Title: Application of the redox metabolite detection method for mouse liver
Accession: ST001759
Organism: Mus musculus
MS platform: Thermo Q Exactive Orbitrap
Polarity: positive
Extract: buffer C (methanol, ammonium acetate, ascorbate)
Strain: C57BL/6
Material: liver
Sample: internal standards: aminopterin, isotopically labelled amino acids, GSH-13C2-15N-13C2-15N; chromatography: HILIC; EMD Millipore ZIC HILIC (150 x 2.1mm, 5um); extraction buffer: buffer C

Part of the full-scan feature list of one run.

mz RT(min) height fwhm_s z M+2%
238.081 2.12 7.9e5 13 - -
510.355 2.12 7.2e5 15 1 -
252.078 2.12 7.1e5 12 - -
236.084 2.12 5.8e5 9 - -
454.388 2.12 5.5e5 15 - -
113.060 2.12 4.5e5 9 - -
464.282 2.12 4.5e5 13 1 -
813.681 2.12 3.9e5 25 - -
517.330 2.12 3.1e5 10 - -
424.342 2.12 3.0e5 16 - -
494.324 2.15 1.3e6 16 1 -
251.121 2.15 3.0e5 9 - -
220.088 2.17 1.7e6 12 1 35
414.131 2.17 1.4e6 10 1 32
518.321 2.17 7.9e5 21 1 -
238.099 2.20 4.0e8 13 1 32
239.097 2.20 1.4e6 13 - -
235.090 2.20 1.3e6 15 - -
531.309 2.20 4.4e5 13 - -
241.093 2.20 4.1e5 12 - -
240.091 2.22 1.3e6 10 - -
128.062 2.22 3.2e5 15 - -
238.198 2.24 6.1e5 13 - -
533.325 2.27 1.6e6 12 1 -
224.074 2.27 1.2e6 13 - -
224.094 2.27 1.1e6 7 - -
163.031 2.27 8.4e5 16 - -
498.288 2.27 5.5e5 10 - -
151.031 2.27 5.0e5 16 - -
224.174 2.27 3.4e5 12 - -
597.364 2.27 3.3e5 13 - -
207.057 2.29 3.7e7 13 1 30
125.015 2.29 1.6e7 13 1 30
179.062 2.29 8.4e6 13 1 33
222.068 2.29 1.8e6 12 1 48
206.073 2.29 1.2e6 12 1 35
480.278 2.29 6.5e5 10 1 -
115.054 2.29 5.3e5 15 - -
516.299 2.29 5.3e5 13 - -
165.010 2.29 5.0e5 16 - -
